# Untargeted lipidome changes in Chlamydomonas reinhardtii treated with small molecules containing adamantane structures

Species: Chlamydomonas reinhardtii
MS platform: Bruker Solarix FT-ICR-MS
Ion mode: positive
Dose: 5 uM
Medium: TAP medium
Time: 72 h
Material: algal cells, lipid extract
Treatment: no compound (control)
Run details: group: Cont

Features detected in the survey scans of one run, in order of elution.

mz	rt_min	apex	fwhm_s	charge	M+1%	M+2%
738.600	27.95	2.6e6	13	-	-	-
1626.898	27.95	1.9e6	4	1	114	-
900.777	27.96	3.7e6	19	-	-	-
900.620	27.96	2.0e6	20	1	62	-
748.484	27.97	5.2e6	31	-	-	-
900.686	27.97	3.8e6	19	-	-	-
1458.868	27.97	3.6e6	85	-	-	-
1923.974	27.97	3.0e6	16	-	-	-
871.517	27.98	7.0e6	11	-	-	-
1940.629	27.98	4.6e6	7	-	-	-
1654.945	27.98	4.5e6	7	1	102	-
391.852	27.98	4.2e6	3	-	-	-
1625.997	27.98	1.8e6	43	-	-	-
901.689	28.00	2.5e6	19	-	-	-
1657.831	28.00	1.9e6	6	-	-	-
748.529	28.01	6.8e6	17	1	54	-
900.742	28.01	3.7e6	3	1	69	-
749.487	28.01	2.5e6	31	-	-	-
873.555	28.04	1.7e6	27	-	-	-
712.566	28.05	7.7e6	11	1	21	-
762.582	28.05	4.1e6	11	-	-	-
904.564	28.05	2.4e6	13	-	-	-
1944.853	28.06	3.0e6	16	-	-	-
768.514	28.06	2.0e6	43	-	-	-
774.582	28.06	1.9e6	5	-	-	-
893.517	28.07	2.3e6	105	-	-	-
355.284	28.08	8.3e6	13	-	-	-
712.486	28.08	4.1e6	49	-	-	-
732.531	28.08	3.2e6	25	1	51	-
749.592	28.08	3.2e6	14	-	-	-
1658.980	28.08	2.1e6	9	-	-	-
732.499	28.08	2.1e6	43	-	-	-
763.608	28.09	2.7e6	13	-	-	-
774.538	28.10	1.8e6	23	-	-	-
712.551	28.11	7.8e6	5	-	-	-
355.787	28.11	3.6e6	49	-	-	-
663.439	28.11	2.7e6	132	1	55	-
904.508	28.11	2.6e6	35	-	-	-
1657.974	28.13	4.7e6	4	-	-	-
762.605	28.14	5.1e6	15	-	-	-
904.596	28.14	2.2e6	47	-	-	-
710.432	28.16	6.8e6	36	1	46	13
712.587	28.17	5.9e6	48	1	22	-
768.628	28.17	3.4e6	23	-	-	-
1004.849	28.17	3.2e6	13	1	82	-
1004.808	28.17	2.9e6	13	1	86	-
236.853	28.17	2.8e6	41	3	42	-
978.649	28.18	2.5e6	13	-	-	-
978.724	28.18	2.3e6	12	-	-	-
978.791	28.19	4.3e6	11	1	68	24
1944.858	28.19	3.1e6	17	-	-	-
768.605	28.20	3.9e6	37	1	52	18
902.704	28.20	2.9e6	20	1	61	32
902.791	28.20	2.7e6	26	-	-	-
852.739	28.21	8.1e6	5	1	31	-
978.834	28.21	5.3e6	13	1	76	30
1657.735	28.21	2.1e6	3	-	-	-
795.646	28.21	2.0e6	9	-	-	-
979.730	28.21	1.8e6	15	-	-	-
1459.875	28.21	1.8e6	23	-	-	-
979.652	28.21	1.8e6	13	-	-	-
1656.989	28.22	8.5e6	21	1	98	57
876.629	28.22	8.3e6	16	1	62	-
425.378	28.22	5.2e6	14	2	57	-
438.360	28.22	4.3e6	14	2	63	-
425.369	28.22	3.8e6	13	2	55	-
1656.470	28.22	2.3e6	17	-	-	-
893.486	28.22	2.3e6	9	-	-	-
438.376	28.22	2.2e6	11	2	70	-
876.573	28.22	2.1e6	13	1	70	-
355.295	28.22	2.0e6	19	-	-	-
712.540	28.24	7.7e6	5	1	23	-
824.715	28.24	7.6e6	12	1	55	21
824.618	28.25	4.0e6	15	1	54	18
1683.440	28.25	2.0e6	11	1	127	-
903.794	28.25	1.9e6	23	-	-	-
918.822	28.25	1.8e6	15	1	74	-
1932.273	28.26	5.1e6	29	-	-	-
1657.471	28.26	2.4e6	15	1	68	-
412.349	28.26	1.8e6	17	-	-	-
825.753	28.27	3.4e6	15	-	-	-
871.519	28.28	6.7e6	13	1	62	-
795.624	28.28	2.6e6	23	-	-	-
1032.808	28.29	3.1e6	8	-	-	-
893.430	28.30	2.3e6	92	-	-	-
355.304	28.30	2.1e6	32	2	38	-
930.517	28.30	1.8e6	9	1	55	-
1006.746	28.31	3.4e6	8	-	-	-
768.562	28.32	3.3e6	41	-	-	-
762.605	28.34	6.0e6	5	-	-	-
1923.974	28.34	3.1e6	18	-	-	-
1627.002	28.34	2.8e6	44	1	93	-
850.559	28.34	2.0e6	5	-	-	-
737.410	28.34	1.7e6	16	-	-	-
873.527	28.36	1.8e6	25	-	-	-
763.608	28.38	3.2e6	5	-	-	-
1629.008	28.40	1.7e6	5	-	-	-
1928.116	28.41	4.5e6	17	-	-	-
1259.754	28.41	2.8e6	17	2	99	-
748.586	28.41	2.6e6	20	1	47	-
646.720	28.41	2.1e6	5	-	-	-
736.451	28.42	6.3e6	59	-	-	-
1940.643	28.42	4.7e6	18	-	-	-
245.524	28.42	3.2e6	57	-	-	-
245.533	28.42	3.0e6	36	3	48	-
646.744	28.42	2.7e6	6	-	-	-
794.520	28.42	2.4e6	53	-	-	-
1009.831	28.42	1.8e6	7	-	-	-
763.584	28.44	4.5e6	39	-	-	-
783.687	28.44	2.6e6	12	-	-	-
1020.840	28.44	2.0e6	15	1	85	-
1032.756	28.46	6.8e6	13	1	88	35
1936.451	28.46	5.6e6	26	-	-	-
794.593	28.46	4.4e6	43	1	61	-
368.313	28.46	3.6e6	30	2	41	-
516.398	28.46	3.6e6	13	2	69	-
732.523	28.46	3.0e6	26	-	-	-
368.788	28.47	4.6e6	39	2	26	-
737.453	28.47	3.7e6	51	1	33	-
758.508	28.47	2.4e6	41	1	55	-
646.280	28.47	1.8e6	15	-	-	-
762.604	28.48	6.3e6	8	-	-	-
1008.776	28.48	4.0e6	13	-	-	-
794.639	28.48	3.9e6	46	-	-	-
503.394	28.49	5.7e6	13	2	68	-
758.546	28.49	2.5e6	48	-	-	-
503.431	28.49	2.5e6	12	2	71	-
647.234	28.49	2.2e6	4	-	-	-
739.538	28.49	1.8e6	48	-	-	-
930.609	28.50	2.7e6	53	-	-	-
1008.825	28.51	7.6e6	13	-	-	-
871.544	28.51	5.2e6	9	-	-	-
1928.127	28.51	4.0e6	7	-	-	-
1923.989	28.51	2.9e6	7	-	-	-
930.554	28.51	2.1e6	17	-	-	-
503.419	28.51	2.0e6	15	2	62	-
878.714	28.52	5.4e6	13	1	68	-
904.804	28.52	2.1e6	19	1	67	-
663.400	28.52	1.9e6	65	-	-	-
878.788	28.54	6.6e6	13	1	72	-
1940.660	28.55	4.5e6	7	-	-	-
878.644	28.55	4.1e6	15	1	62	21
1944.868	28.55	3.0e6	7	-	-	-
739.592	28.56	2.2e6	6	-	-	-
853.753	28.56	1.8e6	8	-	-	-
439.367	28.56	1.7e6	14	-	-	-
735.566	28.57	3.7e6	4	-	-	-
646.203	28.58	2.5e6	12	-	-	-
768.599	28.58	1.9e6	11	-	-	-
739.568	28.59	2.8e6	45	-	-	-
734.561	28.60	7.1e6	16	-	-	-
736.422	28.60	6.3e6	35	1	56	-
368.320	28.60	2.4e6	51	2	47	-
893.476	28.61	2.2e6	31	-	-	-
732.545	28.62	2.3e6	24	-	-	-
1928.084	28.64	4.2e6	10	-	-	-
795.640	28.65	2.2e6	35	-	-	-
739.584	28.67	2.0e6	19	-	-	-
871.504	28.70	5.7e6	22	1	67	22
1944.824	28.71	2.8e6	10	-	-	-
763.597	28.72	2.8e6	14	-	-	-
794.576	28.72	2.6e6	32	-	-	-
735.560	28.73	3.4e6	21	-	-	-
645.833	28.73	2.2e6	7	-	-	-
1458.781	28.75	1.8e6	33	-	-	-
1932.242	28.76	5.0e6	10	-	-	-
646.742	28.76	2.1e6	8	-	-	-
1932.282	28.78	5.1e6	16	-	-	-
930.572	28.81	1.9e6	31	-	-	-
663.413	28.82	2.1e6	33	-	-	-
763.581	28.88	2.8e6	13	-	-	-
646.221	28.88	2.7e6	3	-	-	-
782.681	28.90	3.4e6	4	-	-	-
646.668	28.90	1.8e6	7	-	-	-
794.627	28.91	2.5e6	15	-	-	-
1928.123	28.92	4.2e6	16	-	-	-
1944.864	28.93	2.9e6	15	-	-	-
880.760	28.93	2.1e6	6	1	64	-
1936.457	28.95	5.5e6	16	-	-	-
880.784	28.95	2.0e6	4	-	-	-
872.502	28.97	3.0e6	5	-	-	-
1923.969	28.97	3.0e6	31	-	-	-
872.553	28.97	2.6e6	9	-	-	-
646.738	28.98	1.9e6	9	-	-	-
646.186	28.99	2.6e6	5	-	-	-
646.651	28.99	1.9e6	6	-	-	-
734.575	29.00	3.9e6	7	-	-	-
738.576	29.03	5.9e6	29	1	20	-
645.878	29.05	1.8e6	8	-	-	-
1212.914	29.06	1.8e6	13	-	-	-
738.556	29.07	4.7e6	11	-	-	-
872.526	29.07	3.0e6	8	-	-	-
646.236	29.07	2.6e6	7	-	-	-
871.498	29.09	4.6e6	11	-	-	-
646.379	29.09	2.1e6	5	-	-	-
735.555	29.11	2.7e6	66	-	-	-
663.398	29.12	2.3e6	5	-	-	-
646.252	29.12	1.8e6	5	-	-	-
954.868	29.13	2.7e6	20	1	68	-
1932.314	29.14	5.2e6	17	-	-	-
872.553	29.17	2.3e6	3	-	-	-
986.815	29.18	1.8e6	9	-	-	-
954.794	29.19	2.8e6	17	1	73	-
762.606	29.22	5.5e6	5	-	-	-
550.598	29.22	2.6e6	17	-	-	-
955.838	29.22	2.3e6	19	-	-	-
1259.734	29.26	1.9e6	15	-	-	-
1214.023	29.28	2.5e6	23	-	-	-
1212.975	29.29	3.3e6	4	-	-	-
1260.237	29.30	2.1e6	12	-	-	-
646.638	29.30	2.1e6	6	-	-	-
646.674	29.31	1.8e6	4	-	-	-
1213.913	29.32	2.3e6	18	-	-	-
663.407	29.32	2.2e6	19	-	-	-
1928.192	29.34	4.2e6	7	-	-	-
551.610	29.36	2.4e6	70	-	-	-
872.480	29.36	1.8e6	5	-	-	-
1944.935	29.37	2.8e6	5	-	-	-
646.261	29.38	2.6e6	7	-	-	-
646.726	29.38	2.1e6	5	-	-	-
1924.051	29.39	2.9e6	7	-	-	-
646.792	29.39	2.0e6	3	-	-	-
872.520	29.40	2.0e6	16	-	-	-
1924.017	29.41	3.0e6	27	-	-	-
788.597	29.41	2.7e6	3	-	-	-
550.607	29.42	3.5e6	41	-	-	-
1212.974	29.42	3.5e6	55	-	-	-
1212.909	29.47	2.6e6	35	-	-	-
550.561	29.47	2.0e6	67	-	-	-
1248.729	29.52	1.9e6	21	-	-	-
1264.740	29.53	2.2e6	9	2	91	-
735.534	29.54	2.1e6	25	-	-	-
646.714	29.54	1.9e6	5	-	-	-
1213.976	29.55	3.0e6	49	-	-	-
871.491	29.55	2.1e6	9	-	-	-
646.265	29.57	3.0e6	6	-	-	-
646.731	29.57	2.4e6	5	-	-	-
663.424	29.57	1.9e6	5	1	67	-
763.569	29.61	5.2e6	9	1	30	-
1928.161	29.61	4.5e6	38	-	-	-
646.772	29.61	1.8e6	9	-	-	-
646.754	29.62	2.3e6	6	-	-	-
645.820	29.62	2.2e6	4	-	-	-
646.305	29.64	2.6e6	11	-	-	-
1213.905	29.64	1.9e6	14	-	-	-
645.842	29.64	1.8e6	7	-	-	-
550.587	29.65	2.3e6	6	-	-	-
1944.904	29.68	2.9e6	41	-	-	-
645.901	29.69	2.0e6	5	-	-	-
1932.337	29.70	5.2e6	42	-	-	-
646.814	29.70	2.0e6	5	-	-	-
1940.713	29.74	4.5e6	20	-	-	-
764.572	29.78	2.0e6	16	-	-	-
646.354	29.79	2.6e6	7	-	-	-
738.575	29.79	2.1e6	33	-	-	-
663.398	29.79	2.0e6	12	-	-	-
645.887	29.79	1.9e6	7	-	-	-
764.547	29.81	1.8e6	72	-	-	-
646.825	29.82	1.8e6	7	-	-	-
663.407	29.85	2.3e6	7	-	-	-
646.361	29.85	2.2e6	3	-	-	-
646.412	29.88	1.9e6	5	-	-	-
1212.906	29.88	1.8e6	7	-	-	-
645.947	29.88	1.7e6	4	-	-	-
762.494	29.91	7.8e6	105	1	53	-
763.544	29.93	4.8e6	94	-	-	-
1928.180	29.94	4.3e6	21	-	-	-
381.783	29.95	1.8e6	107	-	-	-
764.589	29.97	2.5e6	26	-	-	-
663.423	29.97	2.2e6	19	-	-	-
1944.926	29.98	3.0e6	17	-	-	-
381.281	29.99	3.7e6	112	-	-	-
1924.044	29.99	2.9e6	26	-	-	-
550.605	29.99	2.5e6	43	-	-	-
1212.906	29.99	1.8e6	17	1	83	-
711.562	29.99	1.7e6	5	-	-	-
737.548	30.02	4.3e6	6	-	-	-
1924.019	30.03	2.9e6	10	-	-	-
1936.515	30.05	5.5e6	21	-	-	-
1944.925	30.15	2.9e6	7	-	-	-
1936.518	30.16	5.7e6	7	-	-	-
646.312	30.16	2.0e6	3	-	-	-
646.261	30.18	1.9e6	8	2	63	-
645.798	30.18	1.8e6	5	-	-	-
1932.341	30.21	5.0e6	7	-	-	-
663.397	30.22	2.2e6	24	1	54	-
737.549	30.24	3.3e6	9	-	-	-
663.422	30.24	2.9e6	22	-	-	-
710.552	30.25	2.9e6	35	-	-	-
764.621	30.28	1.8e6	5	-	-	-
1944.880	30.31	2.7e6	15	-	-	-
645.996	30.34	2.2e6	9	-	-	-
1932.291	30.38	5.0e6	22	-	-	-
1940.672	30.38	4.4e6	21	-	-	-
646.078	30.38	2.1e6	7	-	-	-
646.476	30.39	1.7e6	4	-	-	-
646.040	30.42	2.8e6	5	-	-	-
646.510	30.42	2.3e6	5	-	-	-
645.577	30.42	2.2e6	11	-	-	-
1924.000	30.43	2.9e6	15	-	-	-
764.618	30.48	1.7e6	4	-	-	-
1936.445	30.49	5.6e6	14	-	-	-
1940.641	30.49	4.6e6	7	-	-	-
764.590	30.55	2.4e6	21	-	-	-
1944.849	30.56	2.9e6	11	-	-	-
646.004	30.56	1.8e6	7	-	-	-
663.421	30.60	2.4e6	21	-	-	-
1936.443	30.61	5.5e6	21	-	-	-
1212.965	30.61	1.9e6	43	-	-	-
737.545	30.62	2.0e6	5	-	-	-
1944.846	30.64	3.0e6	21	-	-	-
736.594	30.64	2.2e6	4	-	-	-
1932.265	30.66	5.0e6	21	-	-	-
646.448	30.66	2.0e6	5	-	-	-
1923.937	30.74	2.8e6	7	-	-	-
646.040	30.75	2.6e6	5	-	-	-
1936.413	30.77	5.7e6	7	-	-	-
1923.966	30.86	3.0e6	23	-	-	-
663.397	30.86	2.0e6	13	-	-	-
736.594	30.86	1.9e6	12	-	-	-
724.567	30.93	1.8e6	118	-	-	-
646.373	30.96	2.3e6	7	-	-	-
645.442	30.96	2.1e6	7	-	-	-
663.394	30.97	2.1e6	239	-	-	-
1936.437	31.00	5.5e6	30	-	-	-
762.607	31.03	2.8e6	7	-	-	-
646.017	31.15	2.3e6	4	-	-	-
1932.270	31.16	4.9e6	15	-	-	-
1923.973	31.16	2.9e6	11	-	-	-
645.947	31.18	2.5e6	5	-	-	-
645.482	31.18	1.8e6	9	-	-	-
1944.837	31.28	3.0e6	14	-	-	-
1923.951	31.40	2.9e6	14	-	-	-
645.859	31.42	2.5e6	5	-	-	-
645.395	31.42	2.0e6	5	-	-	-
1932.251	31.44	4.9e6	14	-	-	-
663.420	31.44	2.3e6	50	-	-	-
645.802	31.50	2.1e6	7	-	-	-
1936.450	31.51	5.5e6	4	-	-	-
1932.273	31.51	4.9e6	4	-	-	-
736.554	31.51	2.0e6	9	-	-	-
1940.641	31.54	4.4e6	5	-	-	-
1936.424	31.58	5.5e6	25	-	-	-
646.302	31.63	2.2e6	7	-	-	-
750.581	31.67	1.9e6	116	-	-	-
1932.247	31.68	5.2e6	27	-	-	-
1940.619	31.68	4.6e6	25	-	-	-
646.331	31.68	2.2e6	5	-	-	-
1940.592	31.77	4.6e6	8	-	-	-
646.103	31.82	1.7e6	7	-	-	-
1944.832	31.84	2.8e6	25	-	-	-
722.463	31.89	1.7e6	47	-	-	-
645.699	31.96	2.8e6	6	-	-	-
645.667	31.97	2.2e6	4	-	-	-
1923.927	31.99	2.9e6	11	-	-	-
645.767	32.04	2.7e6	4	-	-	-
645.304	32.04	2.1e6	4	-	-	-
645.274	32.05	1.8e6	3	-	-	-
1928.069	32.08	4.3e6	11	-	-	-
736.564	32.09	1.9e6	31	-	-	-
1940.634	32.14	4.5e6	14	-	-	-
1923.967	32.15	2.8e6	14	-	-	-
645.668	32.18	3.0e6	7	-	-	-
1944.848	32.22	2.8e6	14	-	-	-
1928.097	32.24	4.3e6	25	-	-	-
646.083	32.25	2.0e6	5	-	-	-
645.634	32.26	2.6e6	6	-	-	-
1936.444	32.27	5.4e6	14	-	-	-
1936.388	32.34	5.5e6	4	-	-	-
1944.798	32.36	2.8e6	4	-	-	-
1932.224	32.39	5.1e6	7	-	-	-
663.417	32.39	1.9e6	27	-	-	-
1940.617	32.40	4.5e6	10	-	-	-
1932.251	32.47	4.9e6	5	-	-	-
1923.946	32.47	3.0e6	10	-	-	-
646.175	32.49	1.9e6	3	-	-	-
1936.464	32.51	5.5e6	5	-	-	-
1923.986	32.53	3.0e6	5	-	-	-
645.681	32.53	2.6e6	4	-	-	-
646.145	32.53	2.1e6	5	-	-	-
1944.871	32.54	2.9e6	5	-	-	-
1940.660	32.56	4.4e6	5	-	-	-
1936.429	32.60	5.6e6	4	-	-	-
1944.833	32.60	2.7e6	3	-	-	-
738.549	32.66	1.8e6	7	-	-	-
645.828	32.70	1.8e6	5	-	-	-
645.300	32.73	1.9e6	5	-	-	-
646.234	32.73	1.9e6	6	-	-	-
645.773	32.75	2.7e6	7	-	-	-
1928.113	32.77	4.1e6	10	-	-	-
645.735	32.81	2.6e6	4	-	-	-
645.269	32.81	2.0e6	3	-	-	-
645.330	32.87	1.9e6	6	-	-	-
788.849	32.88	3.6e6	5	-	-	-
1928.083	32.90	4.3e6	7	-	-	-
1923.961	32.94	2.9e6	22	-	-	-
645.885	32.98	2.6e6	4	-	-	-
1940.640	33.02	4.6e6	50	-	-	-
645.996	33.05	2.2e6	3	-	-	-
1923.972	33.08	2.9e6	33	-	-	-
